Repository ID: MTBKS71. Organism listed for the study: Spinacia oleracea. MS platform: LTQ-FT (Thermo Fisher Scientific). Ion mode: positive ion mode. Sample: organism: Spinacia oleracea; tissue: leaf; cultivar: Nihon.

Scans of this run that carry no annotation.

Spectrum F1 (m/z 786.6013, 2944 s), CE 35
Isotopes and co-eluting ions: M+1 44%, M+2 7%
MZ | 267.268 | 460.395 | 468.424 | 504.388 | 519.172 | 522.312 | 553.646 | 557.726 | 599.194 | 644.342 | 669.366 | 720.411 | 726.229 | 767.309
int | 71 | 52 | 52 | 999 | 65 | 418 | 93 | 67 | 45 | 146 | 92 | 117 | 80 | 61

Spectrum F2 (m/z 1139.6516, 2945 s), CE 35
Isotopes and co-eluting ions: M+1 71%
MZ | 1010.428 | 1053.453 | 1081.450 | 1082.516 | 1121.473 | 1122.592
int | 54 | 52 | 999 | 86 | 413 | 41

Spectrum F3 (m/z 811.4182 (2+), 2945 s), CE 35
MZ | 666.102 | 679.752 | 680.539 | 722.660 | 736.607 | 737.433 | 788.208 | 793.901 | 1065.372 | 1066.408 | 1164.411 | 1165.427 | 1221.492 | 1222.533
int | 228 | 295 | 607 | 195 | 999 | 185 | 149 | 65 | 88 | 64 | 162 | 183 | 90 | 105

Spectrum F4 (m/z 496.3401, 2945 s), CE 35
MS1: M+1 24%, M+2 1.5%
MZ | 184.103 | 478.312
int | 449 | 999

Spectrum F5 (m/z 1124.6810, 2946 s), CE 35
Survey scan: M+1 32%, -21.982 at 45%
MZ | 864.437 | 994.775 | 995.624 | 1038.652 | 1066.005 | 1066.616 | 1067.626 | 1096.514 | 1106.588
int | 45 | 50 | 108 | 73 | 555 | 999 | 124 | 50 | 339

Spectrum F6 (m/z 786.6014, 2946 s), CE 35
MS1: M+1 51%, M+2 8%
MZ | 314.174 | 444.943 | 453.969 | 495.589 | 504.237 | 505.766 | 522.262 | 560.447 | 644.405 | 645.484 | 722.303 | 727.811 | 768.095
int | 48 | 48 | 46 | 54 | 999 | 55 | 232 | 68 | 129 | 50 | 65 | 58 | 117

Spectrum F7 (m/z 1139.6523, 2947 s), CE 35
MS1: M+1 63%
MZ | 1010.424 | 1053.615 | 1081.489 | 1082.591 | 1121.531
int | 47 | 57 | 999 | 87 | 363

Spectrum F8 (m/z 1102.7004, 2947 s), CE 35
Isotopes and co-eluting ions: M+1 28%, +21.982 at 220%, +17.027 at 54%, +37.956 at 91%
MZ | 339.097 | 485.214 | 486.254 | 607.262 | 608.315 | 647.196 | 648.276 | 665.221 | 666.228 | 892.350 | 893.320 | 1044.388 | 1083.738 | 1084.623
int | 78 | 230 | 286 | 124 | 82 | 350 | 314 | 841 | 999 | 71 | 65 | 203 | 140 | 296

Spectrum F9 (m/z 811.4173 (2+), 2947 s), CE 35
MZ | 666.028 | 680.005 | 680.909 | 722.364 | 723.029 | 736.518 | 737.410 | 788.536 | 793.128 | 1065.389 | 1164.467 | 1165.468 | 1221.460 | 1222.527
int | 224 | 714 | 121 | 87 | 128 | 999 | 204 | 118 | 108 | 95 | 230 | 156 | 106 | 85

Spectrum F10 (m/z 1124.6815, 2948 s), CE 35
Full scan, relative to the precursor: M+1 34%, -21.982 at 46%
MZ | 994.564 | 995.540 | 1037.532 | 1038.555 | 1065.516 | 1066.536 | 1067.504 | 1105.587 | 1106.580
int | 70 | 78 | 47 | 64 | 773 | 999 | 54 | 175 | 247

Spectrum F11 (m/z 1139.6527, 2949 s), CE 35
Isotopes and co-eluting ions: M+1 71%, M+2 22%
MZ | 1010.485 | 1053.446 | 1081.486 | 1082.532 | 1121.498 | 1122.547
int | 53 | 44 | 999 | 115 | 393 | 42

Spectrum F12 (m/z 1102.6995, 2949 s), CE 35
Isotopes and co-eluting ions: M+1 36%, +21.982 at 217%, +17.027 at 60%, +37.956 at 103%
MZ | 339.116 | 485.296 | 486.212 | 504.206 | 607.251 | 608.294 | 647.278 | 648.377 | 665.274 | 666.274 | 892.419 | 893.401 | 1044.376 | 1084.557
int | 126 | 176 | 242 | 88 | 89 | 131 | 293 | 256 | 806 | 999 | 73 | 95 | 199 | 399

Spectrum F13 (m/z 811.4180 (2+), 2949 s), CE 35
MZ | 666.083 | 680.031 | 680.940 | 722.279 | 723.034 | 736.557 | 737.433 | 788.130 | 1065.361 | 1066.365 | 1164.486 | 1165.490 | 1221.433 | 1222.470
int | 261 | 708 | 144 | 87 | 135 | 999 | 206 | 172 | 80 | 84 | 193 | 159 | 88 | 86

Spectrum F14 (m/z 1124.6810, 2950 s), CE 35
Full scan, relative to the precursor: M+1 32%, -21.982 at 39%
MZ | 864.468 | 994.551 | 995.524 | 1037.716 | 1038.611 | 1065.721 | 1066.599 | 1067.628 | 1105.567 | 1106.569
int | 42 | 46 | 96 | 45 | 58 | 674 | 999 | 68 | 126 | 288

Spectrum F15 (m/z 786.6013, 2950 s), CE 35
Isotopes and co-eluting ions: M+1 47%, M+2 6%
MZ | 388.341 | 480.142 | 504.438 | 520.210 | 522.243 | 547.691 | 608.350 | 633.359 | 644.049 | 645.412 | 646.486 | 673.367 | 676.352 | 690.319
int | 101 | 105 | 999 | 117 | 307 | 148 | 115 | 121 | 148 | 200 | 101 | 97 | 156 | 282

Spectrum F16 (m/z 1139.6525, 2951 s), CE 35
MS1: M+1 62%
MZ | 1010.440 | 1053.474 | 1081.465 | 1082.558 | 1121.510
int | 54 | 50 | 999 | 84 | 382

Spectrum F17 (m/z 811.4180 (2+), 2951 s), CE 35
MZ | 665.754 | 666.473 | 680.031 | 680.985 | 722.633 | 736.208 | 736.978 | 788.147 | 793.205 | 1065.351 | 1164.443 | 1165.447 | 1221.476 | 1222.498
int | 174 | 190 | 883 | 215 | 197 | 492 | 999 | 195 | 97 | 147 | 234 | 209 | 101 | 116

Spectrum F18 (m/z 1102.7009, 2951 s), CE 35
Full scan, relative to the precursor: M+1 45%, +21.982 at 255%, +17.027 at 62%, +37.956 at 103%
MZ | 339.207 | 391.141 | 485.259 | 486.180 | 607.318 | 647.265 | 648.257 | 665.211 | 666.317 | 892.392 | 1043.589 | 1044.373 | 1083.480 | 1084.475
int | 109 | 69 | 253 | 339 | 142 | 341 | 226 | 940 | 999 | 95 | 89 | 169 | 76 | 415

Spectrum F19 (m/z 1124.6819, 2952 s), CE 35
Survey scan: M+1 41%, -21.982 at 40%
MZ | 994.579 | 995.570 | 1037.629 | 1038.586 | 1065.595 | 1066.562 | 1067.566 | 1105.538 | 1106.576
int | 91 | 82 | 57 | 56 | 999 | 978 | 56 | 239 | 262

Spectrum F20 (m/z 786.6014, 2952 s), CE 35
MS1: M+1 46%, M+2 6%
MZ | 377.365 | 388.658 | 504.432 | 506.246 | 515.438 | 522.227 | 523.256 | 559.537 | 600.815 | 601.487 | 644.349 | 645.323 | 721.649 | 751.186
int | 87 | 154 | 999 | 85 | 150 | 855 | 112 | 140 | 191 | 98 | 214 | 99 | 227 | 102

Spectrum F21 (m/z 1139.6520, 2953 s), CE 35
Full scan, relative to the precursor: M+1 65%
MZ | 1010.437 | 1053.448 | 1081.510 | 1082.559 | 1121.525
int | 50 | 51 | 999 | 93 | 383

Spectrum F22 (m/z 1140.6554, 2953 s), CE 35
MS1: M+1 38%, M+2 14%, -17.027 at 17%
MZ | 1054.520 | 1081.462 | 1082.485 | 1083.445 | 1121.503 | 1122.523
int | 47 | 470 | 999 | 51 | 149 | 437

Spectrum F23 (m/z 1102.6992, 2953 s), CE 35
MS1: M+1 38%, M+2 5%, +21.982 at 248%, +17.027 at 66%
MZ | 485.326 | 486.243 | 505.225 | 514.244 | 607.312 | 608.339 | 647.195 | 648.304 | 665.215 | 666.205 | 892.680 | 971.267 | 1044.370 | 1084.534
int | 155 | 330 | 101 | 84 | 126 | 90 | 271 | 292 | 843 | 999 | 104 | 110 | 222 | 402

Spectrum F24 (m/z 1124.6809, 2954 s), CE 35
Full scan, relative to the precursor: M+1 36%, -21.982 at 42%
MZ | 994.616 | 995.606 | 1038.512 | 1065.670 | 1066.550 | 1067.538 | 1105.516 | 1106.554
int | 46 | 101 | 70 | 406 | 999 | 83 | 61 | 300

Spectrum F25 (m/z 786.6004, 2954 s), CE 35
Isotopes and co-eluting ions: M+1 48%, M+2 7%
MZ | 388.421 | 411.436 | 426.109 | 500.405 | 501.744 | 504.316 | 505.475 | 520.517 | 521.444 | 522.340 | 560.212 | 614.583 | 628.230 | 644.492
int | 139 | 60 | 180 | 106 | 90 | 999 | 182 | 87 | 99 | 548 | 105 | 129 | 78 | 453

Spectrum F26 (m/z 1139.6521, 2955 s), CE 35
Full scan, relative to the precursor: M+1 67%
MZ | 1010.517 | 1053.528 | 1081.446 | 1082.417 | 1121.488 | 1122.516
int | 44 | 44 | 999 | 108 | 381 | 46

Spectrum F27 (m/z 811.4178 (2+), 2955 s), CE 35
MZ | 666.103 | 680.091 | 680.999 | 722.609 | 736.576 | 737.485 | 788.100 | 793.108 | 1065.443 | 1066.461 | 1164.445 | 1165.514 | 1221.535 | 1222.509
int | 233 | 667 | 123 | 162 | 999 | 165 | 181 | 63 | 75 | 66 | 195 | 166 | 103 | 82

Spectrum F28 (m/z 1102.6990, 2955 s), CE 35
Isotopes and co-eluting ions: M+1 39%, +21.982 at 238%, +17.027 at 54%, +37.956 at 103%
MZ | 485.376 | 486.252 | 487.124 | 607.264 | 608.319 | 647.197 | 648.380 | 665.218 | 666.270 | 892.270 | 893.247 | 1044.242 | 1083.696 | 1084.511
int | 238 | 206 | 116 | 109 | 105 | 350 | 293 | 885 | 999 | 131 | 106 | 321 | 102 | 468

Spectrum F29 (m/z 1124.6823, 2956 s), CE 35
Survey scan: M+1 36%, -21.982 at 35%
MZ | 863.629 | 994.511 | 995.532 | 1037.574 | 1038.634 | 1065.547 | 1066.554 | 1067.544 | 1105.550 | 1106.585
int | 40 | 65 | 91 | 40 | 63 | 636 | 999 | 64 | 156 | 277

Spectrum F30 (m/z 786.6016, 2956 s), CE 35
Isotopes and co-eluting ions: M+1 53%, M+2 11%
MZ | 504.225 | 506.291 | 517.699 | 522.282 | 601.615 | 603.755 | 607.311 | 613.500 | 643.307 | 644.415 | 645.841 | 669.292 | 688.500 | 767.622
int | 999 | 60 | 79 | 839 | 76 | 191 | 76 | 78 | 55 | 331 | 84 | 56 | 83 | 82

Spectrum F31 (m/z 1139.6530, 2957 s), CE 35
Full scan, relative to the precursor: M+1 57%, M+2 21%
MZ | 1010.559 | 1053.489 | 1081.507 | 1082.540 | 1121.527
int | 44 | 48 | 999 | 91 | 362

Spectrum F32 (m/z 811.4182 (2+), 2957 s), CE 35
MZ | 666.096 | 679.766 | 680.457 | 723.013 | 727.930 | 736.235 | 736.984 | 788.117 | 793.192 | 1065.344 | 1164.504 | 1165.469 | 1221.432 | 1222.467
int | 319 | 464 | 727 | 216 | 113 | 643 | 999 | 270 | 160 | 143 | 304 | 201 | 146 | 125

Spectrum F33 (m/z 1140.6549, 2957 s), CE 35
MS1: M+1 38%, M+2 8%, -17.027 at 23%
MZ | 1011.627 | 1054.514 | 1081.684 | 1082.518 | 1083.609 | 1121.487 | 1122.503
int | 42 | 48 | 530 | 999 | 68 | 135 | 447

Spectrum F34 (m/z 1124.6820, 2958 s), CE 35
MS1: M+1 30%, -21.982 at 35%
MZ | 994.642 | 995.550 | 1038.557 | 1065.491 | 1066.513 | 1067.632 | 1105.673 | 1106.609
int | 46 | 79 | 55 | 275 | 999 | 82 | 72 | 263

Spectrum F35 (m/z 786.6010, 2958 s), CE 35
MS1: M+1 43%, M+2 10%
MZ | 370.197 | 428.444 | 487.108 | 504.391 | 507.482 | 522.337 | 552.228 | 553.735 | 602.925 | 603.600 | 618.593 | 644.525 | 741.491 | 768.011
int | 76 | 128 | 94 | 999 | 74 | 367 | 173 | 212 | 288 | 271 | 58 | 304 | 95 | 250

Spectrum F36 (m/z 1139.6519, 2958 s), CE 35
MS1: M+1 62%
MZ | 1010.480 | 1053.499 | 1081.487 | 1082.498 | 1121.482
int | 46 | 49 | 999 | 94 | 357

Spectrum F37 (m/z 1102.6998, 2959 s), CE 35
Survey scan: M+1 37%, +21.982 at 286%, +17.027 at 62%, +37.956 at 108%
MZ | 485.332 | 486.264 | 504.146 | 505.226 | 607.236 | 608.212 | 647.273 | 648.269 | 665.215 | 666.280 | 892.442 | 893.443 | 1044.410 | 1084.428
int | 283 | 170 | 73 | 70 | 76 | 103 | 253 | 382 | 770 | 999 | 98 | 82 | 173 | 484

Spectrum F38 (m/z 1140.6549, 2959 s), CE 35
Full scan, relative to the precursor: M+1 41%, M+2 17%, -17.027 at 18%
MZ | 1011.498 | 1054.545 | 1081.554 | 1082.530 | 1083.615 | 1121.551 | 1122.540
int | 46 | 49 | 673 | 999 | 55 | 246 | 392

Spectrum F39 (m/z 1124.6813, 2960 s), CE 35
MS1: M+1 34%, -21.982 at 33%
MZ | 994.484 | 995.542 | 1038.573 | 1065.492 | 1066.535 | 1067.600 | 1105.692 | 1106.586
int | 46 | 72 | 49 | 387 | 999 | 71 | 110 | 245

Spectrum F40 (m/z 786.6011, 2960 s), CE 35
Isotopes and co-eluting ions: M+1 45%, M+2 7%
MZ | 445.258 | 448.973 | 467.511 | 504.385 | 522.365 | 553.919 | 603.170 | 603.867 | 613.832 | 644.332 | 664.337 | 688.380 | 699.302
int | 42 | 77 | 56 | 999 | 194 | 160 | 52 | 75 | 60 | 103 | 53 | 65 | 49

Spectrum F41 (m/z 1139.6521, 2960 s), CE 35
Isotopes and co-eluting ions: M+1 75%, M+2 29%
MZ | 1010.443 | 1053.590 | 1081.511 | 1082.483 | 1121.500
int | 52 | 52 | 999 | 120 | 387

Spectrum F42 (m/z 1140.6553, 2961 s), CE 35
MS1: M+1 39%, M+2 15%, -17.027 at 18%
MZ | 1011.567 | 1054.630 | 1081.682 | 1082.574 | 1083.680 | 1121.629 | 1122.516
int | 41 | 49 | 353 | 999 | 56 | 103 | 415

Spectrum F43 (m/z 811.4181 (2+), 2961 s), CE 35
MZ | 665.994 | 680.005 | 680.913 | 723.006 | 736.555 | 737.391 | 787.799 | 788.477 | 793.091 | 1065.406 | 1164.450 | 1165.463 | 1221.435 | 1222.499
int | 226 | 616 | 124 | 139 | 999 | 185 | 93 | 103 | 84 | 84 | 180 | 140 | 102 | 72

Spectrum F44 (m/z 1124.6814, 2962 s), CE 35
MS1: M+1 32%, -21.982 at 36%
MZ | 994.540 | 995.585 | 1038.536 | 1065.716 | 1066.597 | 1067.577 | 1096.605 | 1105.559 | 1106.559
int | 57 | 96 | 73 | 741 | 999 | 56 | 41 | 140 | 290

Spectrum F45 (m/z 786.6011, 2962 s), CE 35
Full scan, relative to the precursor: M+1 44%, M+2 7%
MZ | 388.398 | 503.238 | 504.485 | 505.288 | 522.434 | 535.537 | 593.535 | 603.672 | 611.283 | 613.252 | 644.535 | 663.747 | 726.140 | 728.868
int | 155 | 82 | 999 | 102 | 277 | 76 | 90 | 93 | 56 | 74 | 361 | 107 | 83 | 99

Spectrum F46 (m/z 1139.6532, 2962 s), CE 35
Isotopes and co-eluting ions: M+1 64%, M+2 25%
MZ | 1010.478 | 1053.450 | 1081.506 | 1082.514 | 1121.556
int | 45 | 46 | 999 | 107 | 379

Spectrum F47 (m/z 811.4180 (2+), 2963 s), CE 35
MZ | 666.110 | 680.016 | 680.909 | 722.352 | 722.960 | 736.577 | 737.440 | 787.757 | 788.534 | 1065.415 | 1164.427 | 1165.483 | 1221.462 | 1222.514
int | 223 | 721 | 126 | 93 | 117 | 999 | 185 | 88 | 102 | 88 | 203 | 119 | 89 | 87

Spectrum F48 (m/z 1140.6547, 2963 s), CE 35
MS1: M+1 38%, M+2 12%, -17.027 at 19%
MZ | 1011.528 | 1054.684 | 1081.706 | 1082.544 | 1083.560 | 1121.750 | 1122.585
int | 51 | 46 | 484 | 999 | 57 | 151 | 430

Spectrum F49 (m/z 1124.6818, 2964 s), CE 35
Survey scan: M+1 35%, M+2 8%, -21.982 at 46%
MZ | 864.469 | 995.530 | 1038.579 | 1065.673 | 1066.555 | 1067.680 | 1106.609
int | 47 | 95 | 65 | 216 | 999 | 71 | 250

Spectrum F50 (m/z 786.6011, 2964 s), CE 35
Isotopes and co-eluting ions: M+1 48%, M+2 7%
MZ | 316.921 | 388.685 | 504.336 | 505.345 | 507.244 | 508.053 | 522.293 | 603.360 | 644.216 | 645.476 | 687.472 | 703.270 | 767.408 | 768.901
int | 70 | 72 | 999 | 285 | 118 | 129 | 532 | 82 | 203 | 64 | 110 | 69 | 153 | 188

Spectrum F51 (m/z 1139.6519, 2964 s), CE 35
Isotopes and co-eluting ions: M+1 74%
MZ | 1010.426 | 1081.469 | 1082.523 | 1121.457
int | 53 | 999 | 88 | 394

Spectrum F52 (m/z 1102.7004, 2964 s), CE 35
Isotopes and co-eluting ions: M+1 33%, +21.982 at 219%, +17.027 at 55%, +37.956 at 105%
MZ | 339.135 | 391.319 | 485.218 | 486.184 | 504.262 | 607.313 | 608.392 | 647.221 | 648.320 | 665.217 | 666.223 | 892.421 | 1044.468 | 1084.528
int | 81 | 63 | 166 | 240 | 67 | 131 | 112 | 144 | 247 | 646 | 999 | 109 | 196 | 313

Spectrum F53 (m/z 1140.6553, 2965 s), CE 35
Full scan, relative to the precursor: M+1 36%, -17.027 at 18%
MZ | 1011.531 | 1054.494 | 1081.509 | 1082.489 | 1083.476 | 1121.534 | 1122.515
int | 44 | 48 | 671 | 999 | 64 | 238 | 368

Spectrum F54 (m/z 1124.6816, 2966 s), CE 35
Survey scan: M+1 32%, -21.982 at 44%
MZ | 994.538 | 995.541 | 1038.483 | 1065.536 | 1066.531 | 1067.635 | 1105.539 | 1106.566
int | 46 | 78 | 65 | 410 | 999 | 77 | 86 | 260

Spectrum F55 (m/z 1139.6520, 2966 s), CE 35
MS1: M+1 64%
MZ | 1010.605 | 1053.566 | 1081.482 | 1082.546 | 1121.538 | 1122.617
int | 42 | 49 | 999 | 102 | 355 | 47

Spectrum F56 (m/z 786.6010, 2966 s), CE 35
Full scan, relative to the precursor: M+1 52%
MZ | 251.013 | 387.218 | 489.209 | 504.298 | 519.110 | 522.226 | 574.550 | 608.859 | 644.217 | 673.624 | 711.646 | 725.169 | 726.633 | 742.244
int | 113 | 81 | 72 | 999 | 96 | 338 | 73 | 71 | 111 | 77 | 85 | 81 | 145 | 96

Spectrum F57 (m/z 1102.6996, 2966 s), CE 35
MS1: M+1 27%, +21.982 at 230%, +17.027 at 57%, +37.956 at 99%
MZ | 339.191 | 485.233 | 486.244 | 607.250 | 608.302 | 647.206 | 648.255 | 665.256 | 666.288 | 892.431 | 893.426 | 1044.398 | 1083.728 | 1084.646
int | 100 | 241 | 235 | 133 | 126 | 324 | 278 | 808 | 999 | 131 | 77 | 190 | 89 | 407

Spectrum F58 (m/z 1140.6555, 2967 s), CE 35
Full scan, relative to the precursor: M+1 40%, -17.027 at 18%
MZ | 1011.555 | 1054.514 | 1081.495 | 1082.460 | 1083.505 | 1121.571 | 1122.526
int | 45 | 44 | 671 | 999 | 61 | 245 | 371

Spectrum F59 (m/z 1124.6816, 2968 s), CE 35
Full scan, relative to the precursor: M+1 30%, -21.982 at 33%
MZ | 994.487 | 995.533 | 1038.552 | 1065.578 | 1066.524 | 1067.536 | 1105.678 | 1106.597
int | 40 | 81 | 62 | 427 | 999 | 70 | 101 | 248

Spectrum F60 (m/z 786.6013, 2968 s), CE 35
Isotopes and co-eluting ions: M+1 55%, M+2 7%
MZ | 388.288 | 503.049 | 504.320 | 522.225 | 527.230 | 550.662 | 553.402 | 593.158 | 601.463 | 603.430 | 644.354 | 645.674 | 767.531
int | 95 | 66 | 999 | 207 | 49 | 61 | 214 | 48 | 127 | 174 | 65 | 78 | 91

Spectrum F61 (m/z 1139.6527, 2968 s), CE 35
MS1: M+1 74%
MZ | 1010.449 | 1053.505 | 1081.469 | 1082.467 | 1121.558
int | 52 | 50 | 999 | 97 | 374

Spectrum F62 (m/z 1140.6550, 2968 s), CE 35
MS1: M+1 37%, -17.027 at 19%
MZ | 1011.608 | 1054.557 | 1081.753 | 1082.546 | 1083.439 | 1112.475 | 1121.994 | 1122.627
int | 57 | 59 | 267 | 999 | 88 | 43 | 145 | 331

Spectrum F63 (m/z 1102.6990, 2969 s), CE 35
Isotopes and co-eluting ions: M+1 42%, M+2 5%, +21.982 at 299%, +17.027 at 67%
MZ | 339.216 | 485.350 | 486.231 | 607.209 | 608.256 | 647.247 | 648.287 | 665.206 | 666.186 | 892.266 | 1043.947 | 1044.597 | 1083.971 | 1084.664
int | 104 | 233 | 209 | 100 | 94 | 264 | 338 | 900 | 999 | 120 | 113 | 178 | 190 | 372

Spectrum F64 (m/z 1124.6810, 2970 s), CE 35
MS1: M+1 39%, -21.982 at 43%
MZ | 995.559 | 1038.556 | 1065.501 | 1066.513 | 1067.617 | 1105.699 | 1106.551
int | 79 | 63 | 293 | 999 | 69 | 69 | 235

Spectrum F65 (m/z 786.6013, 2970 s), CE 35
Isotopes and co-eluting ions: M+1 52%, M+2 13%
MZ | 320.321 | 502.503 | 504.240 | 504.907 | 506.345 | 508.531 | 522.260 | 554.137 | 582.186 | 603.436 | 644.104 | 645.340 | 687.323 | 722.991
int | 72 | 61 | 999 | 192 | 48 | 48 | 415 | 435 | 102 | 119 | 130 | 188 | 342 | 83

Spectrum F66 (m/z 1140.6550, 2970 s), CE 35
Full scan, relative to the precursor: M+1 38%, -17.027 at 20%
MZ | 1011.496 | 1054.518 | 1081.482 | 1082.460 | 1083.591 | 1121.498 | 1122.494
int | 48 | 45 | 461 | 999 | 67 | 167 | 404

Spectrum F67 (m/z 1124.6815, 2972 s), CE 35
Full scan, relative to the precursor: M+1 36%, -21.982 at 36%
MZ | 995.522 | 1038.526 | 1065.581 | 1066.551 | 1067.589 | 1105.578 | 1106.590
int | 94 | 56 | 405 | 999 | 76 | 86 | 266

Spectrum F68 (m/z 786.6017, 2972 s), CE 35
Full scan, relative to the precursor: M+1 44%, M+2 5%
MZ | 352.148 | 456.825 | 470.505 | 480.152 | 503.732 | 504.437 | 522.388 | 530.262 | 601.590 | 603.481 | 644.831 | 656.871 | 750.444 | 769.129
int | 143 | 95 | 109 | 107 | 312 | 999 | 419 | 249 | 122 | 113 | 199 | 91 | 158 | 317

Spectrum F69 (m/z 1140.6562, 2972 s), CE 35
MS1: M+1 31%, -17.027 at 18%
MZ | 1011.502 | 1054.531 | 1081.631 | 1082.529 | 1083.465 | 1121.497 | 1122.507
int | 65 | 63 | 721 | 999 | 70 | 190 | 474

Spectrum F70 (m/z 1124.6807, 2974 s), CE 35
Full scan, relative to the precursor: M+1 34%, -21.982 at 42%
MZ | 994.528 | 995.539 | 1037.740 | 1038.595 | 1065.578 | 1066.558 | 1067.612 | 1105.509 | 1106.557
int | 67 | 85 | 52 | 66 | 774 | 999 | 72 | 179 | 291

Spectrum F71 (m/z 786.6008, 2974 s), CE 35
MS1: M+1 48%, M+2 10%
MZ | 448.265 | 476.260 | 503.844 | 504.518 | 522.067 | 551.678 | 601.432 | 644.347 | 645.641 | 655.601 | 673.616 | 726.893 | 767.422 | 768.461
int | 138 | 147 | 304 | 999 | 696 | 121 | 119 | 253 | 429 | 170 | 291 | 126 | 320 | 398

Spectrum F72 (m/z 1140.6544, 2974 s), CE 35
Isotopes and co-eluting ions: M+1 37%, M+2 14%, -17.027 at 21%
MZ | 1011.479 | 1054.498 | 1081.539 | 1082.514 | 1083.545 | 1121.543 | 1122.540
int | 57 | 45 | 606 | 999 | 48 | 213 | 421

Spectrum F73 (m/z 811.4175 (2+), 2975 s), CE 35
MZ | 666.110 | 679.795 | 680.452 | 722.289 | 723.005 | 727.938 | 736.604 | 737.438 | 788.061 | 1065.355 | 1164.427 | 1165.427 | 1221.486 | 1222.526
int | 260 | 284 | 564 | 110 | 111 | 82 | 999 | 190 | 130 | 92 | 168 | 168 | 92 | 77

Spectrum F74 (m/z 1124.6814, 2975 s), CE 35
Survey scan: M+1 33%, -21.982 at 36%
MZ | 995.558 | 1038.578 | 1065.572 | 1066.524 | 1067.591 | 1105.734 | 1106.565
int | 79 | 47 | 355 | 999 | 88 | 73 | 232

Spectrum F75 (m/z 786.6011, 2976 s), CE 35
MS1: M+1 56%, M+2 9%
MZ | 340.228 | 504.388 | 522.399 | 523.654 | 601.505 | 603.807 | 611.450 | 644.862 | 645.633 | 673.298 | 726.610 | 729.059 | 758.976 | 767.549
int | 108 | 999 | 435 | 108 | 213 | 274 | 108 | 211 | 222 | 68 | 95 | 82 | 113 | 80

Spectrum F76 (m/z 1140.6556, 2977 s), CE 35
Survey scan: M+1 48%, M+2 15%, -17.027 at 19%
MZ | 1010.577 | 1011.516 | 1054.530 | 1081.556 | 1082.501 | 1083.466 | 1121.574 | 1122.557
int | 44 | 48 | 43 | 649 | 999 | 77 | 232 | 445

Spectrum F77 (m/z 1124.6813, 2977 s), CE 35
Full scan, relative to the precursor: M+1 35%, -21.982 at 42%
MZ | 994.552 | 995.656 | 1038.580 | 1065.582 | 1066.550 | 1067.538 | 1105.564 | 1106.583
int | 51 | 83 | 59 | 548 | 999 | 61 | 128 | 246

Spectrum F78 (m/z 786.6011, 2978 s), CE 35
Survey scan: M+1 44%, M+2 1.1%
MZ | 378.805 | 445.301 | 502.424 | 504.443 | 522.394 | 590.630 | 644.310 | 645.510 | 655.509 | 673.262 | 687.936 | 722.398 | 751.272 | 754.801
int | 92 | 211 | 96 | 999 | 409 | 99 | 761 | 133 | 117 | 146 | 104 | 281 | 168 | 121

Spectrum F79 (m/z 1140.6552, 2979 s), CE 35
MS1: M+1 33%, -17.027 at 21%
MZ | 1011.476 | 1054.566 | 1081.426 | 1082.469 | 1083.484 | 1121.690 | 1122.577
int | 55 | 56 | 293 | 999 | 72 | 115 | 393

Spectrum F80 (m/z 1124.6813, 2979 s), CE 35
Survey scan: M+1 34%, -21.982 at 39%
MZ | 994.525 | 995.527 | 1037.530 | 1038.567 | 1065.539 | 1066.532 | 1067.580 | 1105.596 | 1106.576
int | 78 | 76 | 43 | 72 | 812 | 999 | 54 | 178 | 250

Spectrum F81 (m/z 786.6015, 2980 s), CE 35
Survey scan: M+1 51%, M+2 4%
MZ | 387.300 | 388.208 | 504.036 | 504.685 | 522.159 | 553.843 | 560.771 | 568.375 | 601.688 | 644.344 | 645.505 | 673.434 | 708.637 | 743.095
int | 123 | 142 | 288 | 170 | 999 | 140 | 151 | 198 | 159 | 407 | 683 | 117 | 129 | 133

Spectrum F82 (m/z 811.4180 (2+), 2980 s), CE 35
MZ | 666.085 | 680.051 | 680.978 | 722.365 | 722.991 | 727.653 | 736.525 | 737.369 | 788.115 | 1065.349 | 1164.496 | 1165.511 | 1221.533 | 1222.561
int | 248 | 719 | 136 | 103 | 115 | 84 | 999 | 247 | 165 | 98 | 213 | 157 | 106 | 114

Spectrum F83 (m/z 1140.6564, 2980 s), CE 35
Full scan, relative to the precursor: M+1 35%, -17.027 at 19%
MZ | 1011.556 | 1054.504 | 1081.628 | 1082.483 | 1083.457 | 1121.633 | 1122.521
int | 47 | 43 | 369 | 999 | 67 | 129 | 387

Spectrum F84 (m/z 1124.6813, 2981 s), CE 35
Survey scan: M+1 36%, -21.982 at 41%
MZ | 994.666 | 995.543 | 1038.595 | 1065.692 | 1066.545 | 1067.519 | 1105.690 | 1106.591
int | 41 | 76 | 61 | 325 | 999 | 69 | 60 | 282

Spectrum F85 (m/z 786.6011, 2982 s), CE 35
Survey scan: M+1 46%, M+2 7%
MZ | 314.324 | 445.461 | 504.316 | 522.347 | 524.407 | 549.815 | 553.334 | 571.648 | 606.309 | 624.569 | 644.628 | 645.449 | 754.986 | 767.554
int | 54 | 72 | 999 | 246 | 54 | 61 | 255 | 83 | 93 | 99 | 243 | 55 | 218 | 142

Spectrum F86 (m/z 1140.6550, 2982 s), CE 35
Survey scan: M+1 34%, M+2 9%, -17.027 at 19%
MZ | 1010.502 | 1011.595 | 1054.609 | 1081.517 | 1082.510 | 1083.523 | 1121.536 | 1122.530
int | 41 | 51 | 41 | 770 | 999 | 55 | 296 | 376

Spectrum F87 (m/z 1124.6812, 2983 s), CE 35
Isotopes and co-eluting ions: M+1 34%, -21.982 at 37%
MZ | 994.540 | 995.620 | 1038.553 | 1065.570 | 1066.538 | 1067.533 | 1105.568 | 1106.550
int | 63 | 86 | 65 | 578 | 999 | 56 | 137 | 269

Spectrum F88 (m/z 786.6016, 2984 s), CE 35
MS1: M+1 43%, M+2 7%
MZ | 239.303 | 501.445 | 504.324 | 505.213 | 516.299 | 522.438 | 536.155 | 557.308 | 575.252 | 592.281 | 644.362 | 645.837 | 740.322 | 768.341
int | 57 | 49 | 999 | 161 | 112 | 345 | 65 | 138 | 57 | 69 | 250 | 238 | 83 | 205

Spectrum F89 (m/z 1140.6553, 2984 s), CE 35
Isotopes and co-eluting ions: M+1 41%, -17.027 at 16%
MZ | 1011.471 | 1054.540 | 1081.485 | 1082.495 | 1083.484 | 1121.676 | 1122.558
int | 48 | 47 | 333 | 999 | 59 | 159 | 388

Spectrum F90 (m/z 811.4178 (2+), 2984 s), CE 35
MZ | 666.076 | 680.047 | 680.975 | 722.642 | 736.231 | 736.947 | 787.804 | 788.529 | 793.079 | 1065.413 | 1164.472 | 1165.467 | 1221.423 | 1222.494
int | 350 | 922 | 141 | 228 | 717 | 999 | 86 | 195 | 95 | 108 | 280 | 211 | 150 | 108

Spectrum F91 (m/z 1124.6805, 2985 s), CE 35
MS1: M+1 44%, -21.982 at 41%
MZ | 863.498 | 994.548 | 995.537 | 1037.561 | 1038.571 | 1065.530 | 1066.536 | 1105.551 | 1106.580
int | 46 | 96 | 74 | 51 | 58 | 999 | 929 | 243 | 243
